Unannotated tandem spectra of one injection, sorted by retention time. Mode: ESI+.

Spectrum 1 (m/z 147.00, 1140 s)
90.83(6)
104.86(35)
105.80(100)
118.96(86)
126.11(4)
128.87(8)
131.96(4)
146.95(9)

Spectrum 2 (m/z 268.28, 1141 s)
80.89(27)
94.97(56)
96.89(21)
108.89(58)
110.85(24)
122.91(40)
136.96(31)
193.15(25)
198.07(18)
210.07(27)
211.08(49)
224.32(16)
225.16(17)
226.13(19)
226.98(58)
250.13(100)
251.12(22)
268.32(36)

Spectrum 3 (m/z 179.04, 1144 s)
94.96(3)
108.94(5)
118.95(7)
120.97(20)
122.96(8)
132.92(9)
135.09(4)
136.94(100)
137.91(17)
151.03(13)
160.92(64)

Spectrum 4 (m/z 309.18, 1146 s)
122.92(5)
138.97(6)
151.06(9)
179.03(10)
193.09(6)
221.06(6)
222.91(8)
231.13(5)
247.15(9)
249.05(11)
251.19(26)
253.10(7)
263.15(12)
267.12(7)
268.19(5)
273.06(15)
275.16(4)
291.16(100)

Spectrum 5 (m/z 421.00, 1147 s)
193.15(9)
275.04(13)
281.14(10)
289.17(9)
306.87(10)
333.19(14)
341.16(11)
347.17(10)
351.32(12)
357.54(9)
359.21(29)
360.76(16)
361.50(19)
363.32(36)
377.14(9)
390.81(9)
402.25(12)
403.21(100)

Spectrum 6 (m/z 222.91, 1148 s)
108.97(5)
121.04(8)
122.98(7)
124.88(5)
135.00(11)
146.98(11)
149.01(23)
159.00(24)
163.04(23)
164.89(14)
167.11(8)
177.00(91)
180.91(9)
186.99(24)
194.97(9)
204.89(100)
206.84(9)
207.97(5)

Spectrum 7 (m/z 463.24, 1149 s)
177.02(11)
399.46(9)
403.27(6)
417.50(10)
427.34(13)
445.34(100)

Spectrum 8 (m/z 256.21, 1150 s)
82.96(6)
85.93(6)
87.90(52)
101.95(51)
115.96(24)
130.03(11)
136.97(25)
144.04(18)
158.08(12)
172.07(7)
186.15(10)
200.16(13)
212.99(8)
214.29(20)
215.02(19)
220.11(9)
238.11(100)
256.24(16)

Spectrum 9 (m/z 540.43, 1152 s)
351.45(6)
367.45(3)
408.33(47)
421.70(5)
422.43(7)
480.29(13)
482.27(4)
501.44(3)
504.28(5)
506.42(100)
522.45(90)

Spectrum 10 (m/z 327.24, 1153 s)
98.90(86)
99.92(5)
116.97(17)
123.00(7)
211.15(4)
215.24(5)
226.26(4)
242.21(12)
253.03(10)
266.05(27)
267.00(9)
269.19(6)
281.24(8)
282.22(100)
284.18(27)
285.18(4)
291.27(4)
309.13(44)

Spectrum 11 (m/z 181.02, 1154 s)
92.89(4)
94.86(7)
96.94(5)
106.90(12)
109.00(5)
110.91(23)
120.92(16)
122.93(36)
124.96(22)
135.00(45)
137.07(12)
138.91(25)
139.85(8)
144.98(22)
152.98(23)
162.97(100)
181.04(9)

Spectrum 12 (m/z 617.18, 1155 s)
209.02(24)
293.36(44)
295.26(22)
297.08(22)
314.01(23)
355.25(35)
362.52(23)
369.04(22)
427.39(22)
469.49(28)
487.35(32)
498.85(23)
523.00(24)
572.70(23)
573.34(38)
598.11(51)
599.21(100)
608.23(22)

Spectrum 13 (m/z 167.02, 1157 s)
82.96(3)
94.96(9)
96.97(6)
107.01(21)
108.90(21)
110.91(16)
120.93(31)
123.01(35)
125.00(24)
125.85(16)
139.00(43)
149.00(100)
167.02(3)

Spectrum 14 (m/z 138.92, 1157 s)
68.81(6)
78.94(5)
80.93(3)
92.92(13)
94.89(19)
96.02(5)
97.01(57)
97.75(15)
110.89(24)
120.99(100)
138.84(19)

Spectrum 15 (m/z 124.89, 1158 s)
54.90(3)
68.73(4)
78.83(4)
80.96(12)
82.88(12)
96.86(70)
106.88(100)
124.93(17)

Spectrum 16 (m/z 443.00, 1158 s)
236.95(20)
238.90(17)
255.05(39)
277.25(20)
307.33(17)
313.28(34)
336.48(20)
337.19(16)
341.19(15)
365.14(25)
379.17(17)
382.31(20)
383.41(18)
385.30(29)
397.27(21)
424.40(55)
425.34(100)
433.61(25)

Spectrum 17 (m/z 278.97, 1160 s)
136.92(17)
173.03(19)
190.81(21)
193.00(19)
201.02(33)
205.08(41)
219.14(41)
221.01(63)
232.38(14)
233.18(15)
235.08(12)
236.11(59)
237.18(20)
243.22(20)
251.01(24)
260.17(22)
261.20(100)
279.15(14)

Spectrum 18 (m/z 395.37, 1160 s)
133.04(34)
145.02(71)
147.10(45)
159.02(91)
173.09(44)
187.13(35)
199.08(35)
201.08(44)
213.19(90)
227.19(46)
241.16(66)
247.17(38)
255.26(100)
283.19(56)
297.16(77)
335.20(29)
359.30(30)
377.12(65)

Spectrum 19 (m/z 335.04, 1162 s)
204.94(7)
207.00(10)
237.03(8)
247.18(12)
261.12(7)
264.57(8)
271.08(9)
273.23(8)
274.27(12)
275.29(23)
276.11(7)
277.06(28)
289.21(12)
291.27(16)
294.14(7)
299.23(12)
300.68(7)
317.07(100)

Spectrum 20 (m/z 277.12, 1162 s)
136.86(11)
148.97(5)
160.98(6)
162.97(8)
173.03(5)
177.03(7)
192.85(5)
203.10(15)
213.06(5)
217.19(7)
219.05(15)
221.04(7)
222.90(4)
231.11(21)
235.06(100)
241.13(9)
248.99(18)
259.02(36)

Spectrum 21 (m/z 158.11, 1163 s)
101.93(100)
115.96(13)
139.99(6)
158.00(51)

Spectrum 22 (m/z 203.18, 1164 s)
80.88(8)
94.91(32)
104.87(8)
106.99(29)
108.93(27)
118.91(24)
120.97(28)
122.86(6)
132.95(44)
144.93(13)
147.04(100)
157.06(7)
159.07(11)
161.02(74)
175.04(64)
185.10(73)
187.97(9)
203.02(9)

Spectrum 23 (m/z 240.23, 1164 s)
80.89(17)
82.92(16)
94.82(56)
96.90(4)
108.88(71)
122.97(16)
164.93(7)
180.96(11)
181.92(4)
183.01(100)
198.06(9)
198.96(15)
212.19(8)
217.31(5)
222.09(33)
223.16(9)
225.14(5)
240.18(61)

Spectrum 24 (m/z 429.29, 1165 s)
193.11(5)
202.97(4)
220.94(4)
229.14(4)
253.13(5)
257.23(5)
271.10(6)
295.32(5)
301.27(4)
317.25(4)
333.43(9)
341.05(5)
369.33(8)
383.39(12)
385.43(69)
393.32(34)
399.44(4)
411.33(100)

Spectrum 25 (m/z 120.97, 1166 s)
78.90(13)
92.89(100)
102.83(4)
104.84(35)
121.05(30)

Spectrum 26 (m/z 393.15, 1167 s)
157.02(38)
159.03(16)
197.05(14)
211.08(16)
225.18(23)
239.15(37)
253.03(30)
281.13(21)
295.33(52)
305.05(20)
309.24(14)
331.29(15)
333.27(36)
335.24(42)
347.19(17)
351.41(21)
375.35(100)
393.41(12)

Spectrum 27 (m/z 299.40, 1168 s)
98.88(13)
186.92(10)
196.94(7)
211.23(12)
213.03(9)
234.54(7)
238.23(20)
239.04(17)
241.16(10)
253.05(10)
254.17(13)
255.07(17)
256.04(8)
258.14(15)
263.30(12)
268.26(90)
281.03(100)
282.24(60)

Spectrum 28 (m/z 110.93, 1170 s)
54.78(5)
68.83(62)
82.94(29)
89.58(17)
90.39(100)
92.92(17)
99.16(16)
110.96(36)

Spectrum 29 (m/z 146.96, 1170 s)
90.93(6)
104.85(22)
105.83(54)
106.97(3)
118.85(100)
128.95(9)
147.00(8)

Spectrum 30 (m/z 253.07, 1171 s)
108.84(8)
122.97(15)
135.03(6)
136.94(12)
148.84(6)
154.92(7)
176.94(6)
178.98(7)
183.12(5)
189.28(6)
193.07(15)
195.09(17)
207.01(13)
210.96(15)
211.86(10)
217.04(17)
225.09(9)
235.02(100)

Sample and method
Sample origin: Hypericum perforatum
Instrument: LTQ
Study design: Chromatography fractions from botanical extracts with demonstrated antioxidant activity in a DPPH assay were analysed by LC-MS/MS for molecular networking and dereplication in an undergraduate course. The runs cover several medicinal plant species.
Preparation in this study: Botanical extracts fractionated by chromatography, selected by DPPH antioxidant assay; LC-MS/MS on an LTQ instrument.
Material: aerial parts
Method: LTQ LC-MS/MS
Dataset: Incorporating LC-MS/MS Analysis and the Dereplication of Natural Product Samples into an Upper-Division Undergraduate Laboratory Course
MassIVE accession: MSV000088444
